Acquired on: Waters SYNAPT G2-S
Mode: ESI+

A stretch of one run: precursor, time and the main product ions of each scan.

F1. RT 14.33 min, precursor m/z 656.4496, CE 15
strong (>30%): 135.0629 463.2156 641.2623 477.1701 136.0663 547.1565 462.3411 163.0309 337.1565 619.2338 509.2076 117.0708 477.1838 111.0409 386.9254 160.0379 639.5161 123.1166 161.1329 270.2393 509.4558 239.1788 425.3191 184.0768 481.2365 656.4535 188.0979 521.9180

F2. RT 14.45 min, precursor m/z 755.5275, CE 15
strong (>30%): 184.0735
medium (5-30%): 125.0002

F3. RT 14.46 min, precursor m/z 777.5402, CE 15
strong (>30%): 597.4833 184.0733 595.4661 721.4733 719.4571 596.4702 575.4983
medium (5-30%): 146.9827 283.2616 573.4872 735.4323 720.4735 720.4557 124.9999
weak (<5%): 465.2353 574.4863 598.4744 777.5359 598.4907 722.4747

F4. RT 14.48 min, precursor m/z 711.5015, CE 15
strong (>30%): 133.0863 711.4999 702.9865 177.1111
medium (5-30%): 703.4875 177.1156 117.0906 102.0679 124.0799 439.3380 239.0037 184.0744 703.9937 377.2163 146.0947 131.0706 221.1366 703.5045 313.3067 673.4685 591.3641 441.3241 705.4675 223.1541 356.0717 313.0138 169.1940 357.3380

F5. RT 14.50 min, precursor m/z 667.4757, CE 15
strong (>30%): 133.0862 177.1122 667.4730
medium (5-30%): 102.0677 117.0912 486.2066 286.9904 124.0809 658.9568 221.1348 658.9730 546.8398 161.1199 131.0706 659.9623 265.1669 155.0986 283.2656 485.2015 659.4544 283.0201 333.1900
weak (<5%): 102.0716 659.4772 487.2166 175.0975 287.9919 134.0886

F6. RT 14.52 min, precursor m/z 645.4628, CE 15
strong (>30%): 133.0857 177.1118
medium (5-30%): 464.2234 645.4674 102.0683 283.0169 184.0715 117.0913 124.0814 637.4492 636.9498 463.2243 377.2141 146.0960 175.0954 524.8267 265.0090 221.1387
weak (<5%): 113.0596 131.0709 362.2784 134.0915 284.0188 265.1636 639.4286 178.1184 155.1022 465.2228

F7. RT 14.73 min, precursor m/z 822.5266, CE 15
strong (>30%): 822.5261 763.4512 762.4567 184.0734 762.4420
medium (5-30%): 764.4534 761.4503 820.5187 638.4576 185.0771 765.4582
weak (<5%): 639.4644 764.4778 313.2784 820.5369 637.4542 124.9992 640.4606 162.9583

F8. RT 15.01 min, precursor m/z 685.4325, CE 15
strong (>30%): 685.4319
weak (<5%): 411.3092

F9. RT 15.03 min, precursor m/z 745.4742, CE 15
strong (>30%): 184.0733 621.4805 745.4738 622.4857
medium (5-30%): 623.4857 125.0009 146.9820 599.5016
weak (<5%): 600.5028 185.0778 604.5290 313.2739

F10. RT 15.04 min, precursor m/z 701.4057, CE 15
strong (>30%): 701.4057
medium (5-30%): 184.0739
weak (<5%): 551.3243 447.3042 439.1998 495.2554 125.0007 607.3900 185.0772 495.2657 133.0864 177.1127 149.0496 551.3143 102.0660 600.4624 118.0935 500.7780 413.2544

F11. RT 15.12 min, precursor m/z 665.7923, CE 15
strong (>30%): 496.2661 440.2038 552.3276 485.2018 497.2708 328.0800 495.2628 553.3350 286.9899
medium (5-30%): 439.2002 384.1427 608.3908 327.0760 441.2086 609.3976 383.1360 486.2051 283.2618 311.2902 133.0858 487.2166 498.2734 177.1110 383.1466 251.0457
weak (<5%): 385.1407 102.0694 385.1518

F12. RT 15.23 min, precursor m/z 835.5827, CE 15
strong (>30%): 184.0734 835.5874
medium (5-30%): 125.0002 185.0766 827.0686 133.0863

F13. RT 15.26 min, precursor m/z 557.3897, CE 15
strong (>30%): 524.3320 267.0290 501.2911 227.1988 283.2630 337.2751 484.1669 199.0955 227.1820 163.1119 307.1396 387.2865 430.2909 157.1024 315.2802 373.3088 465.2313 445.2438 500.2577 121.0994 317.2068
medium (5-30%): 159.1189 201.1308 388.1156 412.3119 523.4529 542.2743 357.1388

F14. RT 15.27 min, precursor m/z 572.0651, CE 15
strong (>30%): 515.3079
medium (5-30%): 516.3128 104.1078 369.3374 283.2644 369.3264 516.3322
weak (<5%): 370.3438 117.0694 371.1655 121.0995 164.0086 167.0849 301.2537 301.2202 136.0875 494.3949 257.1900 415.2607 517.3248

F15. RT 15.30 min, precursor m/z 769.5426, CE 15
strong (>30%): 184.0735 769.5422
medium (5-30%): 133.0865 711.4246 125.0004 647.4932 711.4418
weak (<5%): 761.0217 117.0910 761.5260 177.1138 124.0806 102.0684 648.4965 185.0762

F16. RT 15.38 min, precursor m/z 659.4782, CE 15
strong (>30%): 133.0863 495.2640 439.2005 177.1116 383.1397 327.0772
medium (5-30%): 551.3207 607.3834 650.9662 124.0810 117.0911 102.0684 551.3326 659.4805 651.4611 607.3995 155.1002 221.1354 134.0900 131.0698 146.0945 421.2394 265.1638
weak (<5%): 341.3422 524.8292 221.1423 377.2131 178.1153

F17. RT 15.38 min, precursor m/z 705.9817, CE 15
strong (>30%): 184.0735
weak (<5%): 185.0769 327.0734 185.0720 124.9990

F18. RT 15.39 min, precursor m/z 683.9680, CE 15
strong (>30%): 503.1823 504.1839 437.2066 503.1927 184.0731 437.1968 302.9643 341.0192 411.3088 377.2131 342.0189 316.2450 286.9901 371.1585 644.4265 117.0922
medium (5-30%): 537.4863 355.0641 425.3248 281.0496 505.1955 267.0014 537.4739 439.3379 617.2621 538.4814 613.3417 304.9616

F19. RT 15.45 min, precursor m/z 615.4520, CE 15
strong (>30%): 437.2018 286.9888
medium (5-30%): 133.0866 438.2057 177.1127
weak (<5%): 377.2123 102.0661 117.0904 268.9817 439.2158

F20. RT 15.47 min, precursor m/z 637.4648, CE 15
strong (>30%): 286.9863 461.1989 339.2901 281.0008 133.0848 461.2109 461.1890 503.1794 570.2522
medium (5-30%): 345.2414 578.1937 463.2204 525.1678 481.2342 409.4371 504.2269 340.2875 226.0831 353.3450 269.2271 339.2816 282.7839 198.9745 267.0333 122.0677 310.3115 107.0850 437.2013

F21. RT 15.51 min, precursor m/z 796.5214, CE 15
strong (>30%): 796.5204 737.4471 738.4515
medium (5-30%): 739.4536 184.0730
weak (<5%): 575.5008 613.4587 162.9559 740.4522

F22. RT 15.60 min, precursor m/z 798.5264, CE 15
strong (>30%): 798.5258 738.4522 739.4540 184.0737
medium (5-30%): 737.4506 740.4552 796.5233
weak (<5%): 741.4573 614.4575 615.4573 576.4984 575.4971 577.5086 576.5125 740.4371 162.9558 665.2679

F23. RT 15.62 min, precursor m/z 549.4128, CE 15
strong (>30%): 184.0736
medium (5-30%): 104.1071 124.9999 363.2856 341.3019 159.1161 461.2602 207.9981 185.0770 155.0109 364.2900 289.2570 534.3781 365.2946 534.3914
weak (<5%): 363.2948 166.0639 327.0771 120.9641 271.2411 342.2466 215.1810 106.0501 145.1026 157.1050 515.9251 291.2068 461.3307

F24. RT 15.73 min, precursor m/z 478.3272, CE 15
strong (>30%): 478.3235 136.9309 343.1941 192.9568 118.9217
medium (5-30%): 345.2073 163.0172 343.1866 125.0029 341.3060 174.9447 344.1988 419.2512 155.0110 341.2986 319.2347 239.1820 229.8945 339.2883 184.0706 419.2597 177.1300 319.1939 163.0108 192.8871 323.2245 240.1709 438.1605

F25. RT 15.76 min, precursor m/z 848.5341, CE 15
strong (>30%): 780.5468 781.5494
medium (5-30%): 597.4852 721.4771 598.4823 782.5583 722.4761 848.5363 575.4930 146.9808 575.5043 597.4987 576.5057 597.4693
weak (<5%): 722.4648 782.5400

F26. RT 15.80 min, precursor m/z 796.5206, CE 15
strong (>30%): 796.5195 737.4483 738.4496
medium (5-30%): 739.4500 184.0714
weak (<5%): 738.4730 576.5013 555.5149 739.4727 575.5020 613.4553 682.5748 739.4308 771.5215

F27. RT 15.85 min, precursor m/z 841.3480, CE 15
strong (>30%): 129.1033 133.9841 821.2043 131.8773 170.2085 215.9798 770.2438 839.3229 110.0709 764.4104 839.5886 137.9253 387.1302 109.8914 793.5087 185.7875 816.4095 800.6292 819.3148 111.0009 809.8975 169.1363 120.0797 130.1330 823.6835 835.1514 214.8761 413.1443

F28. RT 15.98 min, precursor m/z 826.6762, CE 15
strong (>30%): 120.0812 110.0720 129.1025 136.0770 824.1654
medium (5-30%): 791.1896 670.7448 706.5449 793.8061 794.2604 735.3622 800.0541 814.3931 824.3201 817.1387 713.3030 113.0726 817.9420 804.1150 808.2789 804.0778 825.0130 796.7159 765.9344 822.2433 782.5149 807.4095 799.5970

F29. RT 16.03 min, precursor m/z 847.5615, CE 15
strong (>30%): 129.1025 110.0719 130.0488 830.3262 834.1447 736.9882 800.5280 786.6990 816.7328 835.1106 814.4144 828.3158
medium (5-30%): 825.7620 783.3868 143.1195 845.8544 136.0789 834.9342 226.1172 112.0902 836.3970 832.6425 840.6745 751.0157 837.5725 776.4015 841.5638 791.8477

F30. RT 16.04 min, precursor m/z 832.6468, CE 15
strong (>30%): 129.1018 110.0717 807.5541 136.0760 807.3782 120.0807 777.7986 832.6516 768.6801 764.5711 572.1984 826.4238 824.2576 796.9912 748.6963 780.6819 704.4918 822.4174 795.7949 758.2898 810.0919 815.8463 760.4138 782.6626 797.4664 826.1599 247.1143
medium (5-30%): 784.8335

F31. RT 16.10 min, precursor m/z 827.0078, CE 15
strong (>30%): 136.0750 824.5912 110.0717 120.0795 813.4221 129.1022 806.2233 774.2797 754.9382 765.6289 786.1565 712.6570 821.4033 800.3895 489.2562 755.4008 817.7372 725.9502 226.1620 129.0674 824.1571 804.4087 756.3802 656.3792 743.2376 139.0495 767.4081 241.0770

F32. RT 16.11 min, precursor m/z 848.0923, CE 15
strong (>30%): 110.0720 844.4921 828.6493 787.5972 120.0811 764.0144 848.0881 821.7683 845.3019 129.1045 735.0262 130.0466 716.5975 231.1216 129.0992 818.9313 712.9370 757.3771 685.6027 817.5695 825.6517 514.7380 843.2720 828.5549 828.3734 201.1261 806.2544 838.9930

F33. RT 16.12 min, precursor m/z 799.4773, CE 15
strong (>30%): 129.1027 717.2583 110.0718 773.5106 755.4236 517.2697 788.8843
medium (5-30%): 754.7822 701.1659 797.3784 120.0823 793.4041 792.6746 769.8712 739.6927 779.5341 129.0647 788.7706 233.1269 500.9994 778.7214 494.7450 699.0143 789.9208 226.1172 255.1078 739.3226 755.9973

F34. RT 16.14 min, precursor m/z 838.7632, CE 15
strong (>30%): 821.8879 805.6957 110.0716 791.3657 105.8782 761.8465 129.1036 812.4727 829.8416 746.7371 827.1461 783.3564 818.8638 745.7011 803.3668 780.3643 782.5787 690.6667 367.1280 769.1054 805.5098 722.1158 832.4152 818.2573 825.7272 249.8963 697.5391 580.9651

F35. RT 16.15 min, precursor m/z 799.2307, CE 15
strong (>30%): 671.3094 647.7319 748.4581 796.6880 738.4630 782.4690 110.0715 757.3705 601.5294 580.7911 774.1044 217.1082 744.3368 197.1355 169.1338 485.2753 237.1292 787.1519 341.1763 783.6360 700.3623 186.0886 510.2267 288.1215 350.1602 620.8531 213.0903
medium (5-30%): 701.3356

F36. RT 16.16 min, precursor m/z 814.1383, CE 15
strong (>30%): 110.0717 783.9758 802.7706 737.5840 724.1735 806.3297 649.3040 241.1267 780.5969 745.6831 779.7742 773.5046 773.8303 781.1947 238.1154 719.3242 764.4066 766.9022 720.6484 792.9905 497.2760 735.0443 746.3907 149.1065 729.5500 729.3914 775.2811 590.0685

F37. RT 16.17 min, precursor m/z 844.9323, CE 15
strong (>30%): 755.8339 825.3882 753.1256 824.9205 692.9086 770.4853 797.1226 830.3923 815.4429 808.1122 749.6689 749.5854 773.3052 808.6773 841.0657 734.6726 593.0773 807.8978 586.7756 564.2565 794.1959 749.8487 782.1563 623.6676 781.1395 812.9706 499.2192 765.8855

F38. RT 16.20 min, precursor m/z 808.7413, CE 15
strong (>30%): 768.8923 801.2687 800.3940 804.5238 110.0699 756.3770 759.6423
medium (5-30%): 691.4219 129.1029 603.7531 730.3784 273.1140 686.0793 127.0850 791.8967 797.6368 175.0959 527.2058 688.0854 745.4622 426.1988 708.7322 699.3395 593.3666 734.4653 743.6655 778.3528 773.0368

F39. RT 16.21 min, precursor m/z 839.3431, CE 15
strong (>30%): 777.7601 835.5985 719.3563 830.5109 832.8828 197.0997 235.1175 828.2756 741.7529 684.3459 837.7110 696.2032 834.6221 623.6198 723.7419 830.3123 590.9571 110.0714 833.4849 705.3318 808.2645 757.3564 795.3876 726.1705 835.0756 135.0663 825.9918 592.2941

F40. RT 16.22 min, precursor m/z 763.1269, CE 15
strong (>30%): 141.0283 519.4928 714.3936 651.9971 716.9693 299.2055 141.1048 751.3397 652.2953 389.8610 754.3080 120.0839 744.6808 603.2994 715.8456 588.6300 664.6899 241.0890 619.7976 743.1607 410.6955 293.1689 676.3438 171.0776 616.3766 477.1667 218.1207 689.0873

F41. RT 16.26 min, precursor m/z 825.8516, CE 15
strong (>30%): 110.0714 771.3899 257.1408 585.9898 813.7059 654.3284 499.2031 505.5834 130.0519 583.8192 755.2399 628.9910 510.5862 565.2991 463.2450 170.0601 223.1040 101.0736 645.4924 484.7021 729.6348 713.0504 746.3850 543.7550 769.4685 451.7750 515.2639 785.1296

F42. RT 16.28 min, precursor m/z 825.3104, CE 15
strong (>30%): 791.1337
medium (5-30%): 817.9075 775.8846 689.2175 713.6729 811.3471 820.6598 770.7050 110.0704 805.3607 185.9712 525.2436 469.8509 707.3134 706.3780 777.0982 708.2845 464.1534 619.5896 694.3071 776.6588 769.4659 806.7820 383.1030 264.7798 333.8933 625.2425 794.8635

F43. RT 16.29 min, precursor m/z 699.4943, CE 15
strong (>30%): 668.3460 588.7357 235.1192 481.7696 606.8121 608.2592 524.2706 576.7424 519.1533 430.1819 615.8665 636.2649 559.2216 636.5764 207.1504 485.7347 112.0579 213.1645 313.8128 332.1552 489.7507 491.0307 597.7269 611.3011 237.1248 688.1093 353.1563 408.1919

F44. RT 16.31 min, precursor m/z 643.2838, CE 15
strong (>30%): 643.2842 283.0163 481.2324 575.0107 464.2247 463.2146 429.1228
medium (5-30%): 481.2453 520.2281 617.9937 283.0218 433.8947 203.0540 211.1051 191.0867 119.0893 182.9898 261.1278 415.8979 592.2174 124.9397 265.0088 520.0618 133.0989 465.2296 395.3355 444.8064 401.2637

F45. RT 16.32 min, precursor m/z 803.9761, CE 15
strong (>30%): 184.0746 282.1570 441.2498 760.8140 618.8135 766.9933 646.5034 655.7667 747.4866 573.7184 712.5376 136.0765 644.5880 487.7108 782.3763 566.6306 690.5863 755.3612 429.8091 610.6893 621.4708 110.0730 155.0798 256.0909 785.3740 498.1929 603.1276 611.7678

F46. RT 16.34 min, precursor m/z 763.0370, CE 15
strong (>30%): 131.0854 719.1903 751.7111 715.7827 442.2472 347.7181 657.0770 364.0449 736.5931 576.3058 110.0692 475.1996 426.1922 564.7823 650.0286 582.5666 151.0986 582.7598 231.0408 304.1386 651.6879 705.3350 756.3998 623.4807 668.8828 695.5862 227.1122 250.9268

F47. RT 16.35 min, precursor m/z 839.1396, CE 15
strong (>30%): 780.1948 738.7125 825.3937 231.0426 624.0400 807.1227 671.5891 799.8874 751.3525 120.0809 186.0924 610.6389 324.1402 782.6151 641.2839 765.7664 267.1278 425.9984
medium (5-30%): 796.2706 217.0983 598.2371 821.1265 832.3922 166.0578 249.1021 282.1819 238.1457 201.8971

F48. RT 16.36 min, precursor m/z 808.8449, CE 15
strong (>30%): 106.0787 783.6248 597.6174 231.0365 686.0968 686.6606 603.6375 693.8515 237.1384 626.6745 659.3915 461.0864 682.2692 326.1778 795.9770 751.3438 415.2547 585.0852 674.5530 604.7873 169.1338 779.6989 352.2384 750.0443 414.1649
medium (5-30%): 783.8908 521.5686 548.8563

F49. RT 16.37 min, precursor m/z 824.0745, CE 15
strong (>30%): 789.5906 817.8322 712.0626 774.3480 240.0585 644.5341 384.0277 783.1439 816.7420 811.3946 576.6024 659.6381 334.8885 644.6529 685.5907
medium (5-30%): 312.0461 403.0869 759.6926 256.0908 367.7174 405.2061 806.8130 685.1336 715.1173 593.1827 555.2435 707.6462 418.8001

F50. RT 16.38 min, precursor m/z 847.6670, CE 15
strong (>30%): 110.0702 767.8801 758.1002 721.4805 810.5833 139.0872 666.8688 779.8574 317.8210 596.4753 738.1050 756.0237 680.7781 743.8432 387.0124 514.9702 781.5730 405.2123 657.2842 722.4716 252.1318 469.1959 548.9312 818.3823 359.1765 784.7838 781.5551 458.1899

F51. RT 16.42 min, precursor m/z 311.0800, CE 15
strong (>30%): 209.8744 250.8984
medium (5-30%): 227.8811 210.8721 211.8683 192.8722 251.8959 210.8794 230.8449 210.8850 204.8343 144.9305 206.8226 252.8309 165.0388 207.8499 190.8272 172.9969 178.9054 268.9109 155.9048 207.8181 228.8901 192.8685 190.9387 151.8675 183.1881 130.9253
